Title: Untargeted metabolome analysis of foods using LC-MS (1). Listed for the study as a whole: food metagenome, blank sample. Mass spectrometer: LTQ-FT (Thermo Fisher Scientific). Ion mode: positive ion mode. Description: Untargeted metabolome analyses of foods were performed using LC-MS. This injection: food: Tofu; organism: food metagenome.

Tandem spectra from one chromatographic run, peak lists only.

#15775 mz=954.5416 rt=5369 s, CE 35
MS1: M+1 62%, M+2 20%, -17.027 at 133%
{"msms": [[936.575, 100], [908.469, 61], [396.874, 41], [737.935, 36], [351.237, 29], [412.321, 27], [916.065, 21], [522.055, 16], [895.603, 14], [894.689, 14]]}

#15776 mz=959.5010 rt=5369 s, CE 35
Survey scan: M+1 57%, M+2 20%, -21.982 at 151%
{"msms": [[899.552, 100], [900.611, 18], [839.782, 10], [503.208, 9], [485.110, 8], [797.591, 7], [425.100, 6], [371.262, 4], [443.241, 3], [657.551, 2]]}

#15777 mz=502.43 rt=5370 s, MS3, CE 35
{"msms": [[443.329, 100], [307.457, 4]]}

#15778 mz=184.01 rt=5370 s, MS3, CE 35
{"msms": [[124.983, 100], [85.868, 61], [60.110, 17]]}

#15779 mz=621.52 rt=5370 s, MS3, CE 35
{"msms": [[353.310, 100], [409.243, 93], [603.602, 46], [507.147, 40], [604.790, 39], [449.273, 24], [521.479, 23], [463.360, 16], [565.833, 10], [387.909, 4]]}

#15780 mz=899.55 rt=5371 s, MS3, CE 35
{"msms": [[797.590, 100], [839.523, 86], [425.216, 45], [443.281, 43], [657.417, 15], [798.609, 14], [737.496, 14], [840.655, 11], [841.595, 8], [444.250, 5]]}

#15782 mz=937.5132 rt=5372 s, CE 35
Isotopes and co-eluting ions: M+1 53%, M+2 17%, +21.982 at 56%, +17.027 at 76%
{"msms": [[920.282, 100], [919.182, 50], [901.248, 31], [826.599, 23], [783.450, 17], [669.534, 16], [801.353, 11], [815.343, 9], [609.541, 9], [763.306, 9]]}

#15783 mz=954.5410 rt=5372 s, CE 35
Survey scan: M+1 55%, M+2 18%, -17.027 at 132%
{"msms": [[894.324, 100], [253.053, 61], [818.750, 53], [615.786, 52], [668.373, 44], [519.210, 39], [908.042, 32], [798.641, 29], [895.135, 27], [890.403, 26]]}

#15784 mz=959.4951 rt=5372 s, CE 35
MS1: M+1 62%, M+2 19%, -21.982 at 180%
{"msms": [[899.549, 100], [900.656, 13], [797.353, 10], [485.235, 8], [371.187, 6], [425.144, 6], [839.664, 5], [486.400, 4], [797.973, 4], [629.511, 3]]}

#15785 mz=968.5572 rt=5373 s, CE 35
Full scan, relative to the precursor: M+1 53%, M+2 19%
{"msms": [[330.986, 100], [936.923, 57], [439.293, 56], [741.722, 52], [457.329, 50], [553.464, 40], [486.779, 30], [444.753, 27], [949.591, 26], [780.338, 26]]}

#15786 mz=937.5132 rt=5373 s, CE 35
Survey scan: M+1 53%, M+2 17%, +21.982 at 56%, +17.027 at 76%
{"msms": [[263.872, 100], [675.685, 83]]}

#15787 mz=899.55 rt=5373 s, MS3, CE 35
{"msms": [[797.553, 100], [839.573, 84], [425.380, 34], [443.286, 25], [840.729, 22], [841.780, 12], [424.758, 12], [779.580, 10], [629.474, 8], [737.330, 7]]}

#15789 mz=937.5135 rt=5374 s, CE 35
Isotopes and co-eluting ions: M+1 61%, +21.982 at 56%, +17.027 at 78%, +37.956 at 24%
{"msms": [[920.472, 100], [919.174, 76], [847.669, 42], [744.171, 38], [484.518, 36], [397.252, 28], [373.229, 23], [875.423, 19], [901.402, 19], [862.427, 18]]}

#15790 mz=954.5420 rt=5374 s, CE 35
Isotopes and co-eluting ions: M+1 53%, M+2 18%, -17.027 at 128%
{"msms": [[895.736, 100], [918.421, 44], [836.755, 42], [900.766, 41], [472.508, 35], [936.497, 27], [846.569, 24], [742.418, 24], [923.427, 21], [560.065, 19]]}

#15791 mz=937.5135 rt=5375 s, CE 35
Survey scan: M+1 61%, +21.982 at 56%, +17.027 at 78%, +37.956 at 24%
{"msms": [[902.201, 100], [921.121, 47], [900.059, 44], [821.541, 26], [472.445, 18], [820.516, 10], [920.379, 9], [732.143, 7]]}

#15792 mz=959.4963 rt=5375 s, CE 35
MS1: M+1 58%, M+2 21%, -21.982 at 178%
{"msms": [[899.581, 100], [900.576, 35], [485.253, 13], [797.512, 6], [371.098, 6], [798.530, 4], [443.341, 3], [503.164, 3], [629.478, 3], [425.287, 2]]}

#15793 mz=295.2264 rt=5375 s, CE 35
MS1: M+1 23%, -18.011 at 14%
{"msms": [[277.101, 100], [179.040, 3]]}

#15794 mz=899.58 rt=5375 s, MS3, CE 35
{"msms": [[797.489, 100], [839.460, 89], [443.284, 39], [425.207, 29], [840.609, 12], [383.239, 5], [857.585, 5], [841.454, 5], [798.498, 4], [657.363, 4]]}

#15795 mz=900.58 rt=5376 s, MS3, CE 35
{"msms": [[840.749, 100], [798.211, 96], [840.149, 56], [426.191, 37], [558.800, 37], [425.358, 33], [780.525, 24], [870.721, 24], [799.005, 21], [738.561, 15]]}

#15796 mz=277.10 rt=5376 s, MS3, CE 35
{"msms": [[179.110, 100], [259.244, 30], [135.079, 20], [149.145, 12], [221.067, 11], [241.282, 9], [161.138, 7], [163.078, 5], [121.060, 5], [175.044, 5]]}

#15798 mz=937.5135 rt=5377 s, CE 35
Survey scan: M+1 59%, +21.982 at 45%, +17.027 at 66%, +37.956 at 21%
{"msms": [[823.907, 100], [775.993, 97], [581.154, 82], [864.960, 60], [800.220, 47], [902.034, 47], [596.573, 39], [529.121, 35], [470.212, 27]]}

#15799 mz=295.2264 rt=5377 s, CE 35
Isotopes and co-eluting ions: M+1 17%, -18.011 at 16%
{"msms": [[277.125, 100], [179.208, 3]]}

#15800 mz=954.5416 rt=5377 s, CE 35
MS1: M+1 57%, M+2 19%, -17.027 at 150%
{"msms": [[746.189, 100], [791.447, 100], [292.121, 56], [684.616, 47], [895.537, 35], [817.450, 31]]}

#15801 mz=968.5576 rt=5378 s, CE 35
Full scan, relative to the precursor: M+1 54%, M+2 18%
{"msms": [[936.958, 100], [439.318, 69], [457.335, 57], [479.339, 25], [951.040, 24], [932.540, 23], [900.785, 23], [330.985, 21], [804.540, 20], [883.474, 20]]}

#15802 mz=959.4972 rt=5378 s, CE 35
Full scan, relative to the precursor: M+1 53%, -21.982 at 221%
{"msms": [[900.603, 100], [899.531, 87], [901.603, 19], [840.261, 14], [797.536, 14], [485.222, 12], [798.715, 10], [486.311, 6], [840.906, 5], [425.219, 4]]}

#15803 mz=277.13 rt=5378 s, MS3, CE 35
{"msms": [[179.141, 100], [135.036, 17], [259.136, 15], [149.117, 8], [241.280, 6], [221.201, 6], [177.098, 6], [163.134, 5], [120.909, 5], [161.150, 5]]}

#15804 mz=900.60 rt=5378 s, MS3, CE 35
{"msms": [[798.640, 100], [425.116, 28], [840.795, 25], [425.956, 11], [738.611, 10], [780.718, 7], [840.193, 4]]}

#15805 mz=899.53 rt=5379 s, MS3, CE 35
{"msms": [[839.582, 100], [797.535, 76], [798.699, 56], [443.240, 52], [840.650, 47], [425.170, 34], [611.563, 30], [657.492, 26], [311.245, 22], [737.466, 17]]}

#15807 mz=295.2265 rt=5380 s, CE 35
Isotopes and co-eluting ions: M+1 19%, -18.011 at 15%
{"msms": [[277.126, 100], [179.197, 3]]}

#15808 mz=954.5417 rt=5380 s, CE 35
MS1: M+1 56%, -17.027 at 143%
{"msms": [[673.394, 100], [651.064, 96], [895.956, 70], [433.207, 69], [629.232, 60], [641.860, 57], [759.728, 51], [716.956, 32], [832.742, 32], [609.400, 25]]}
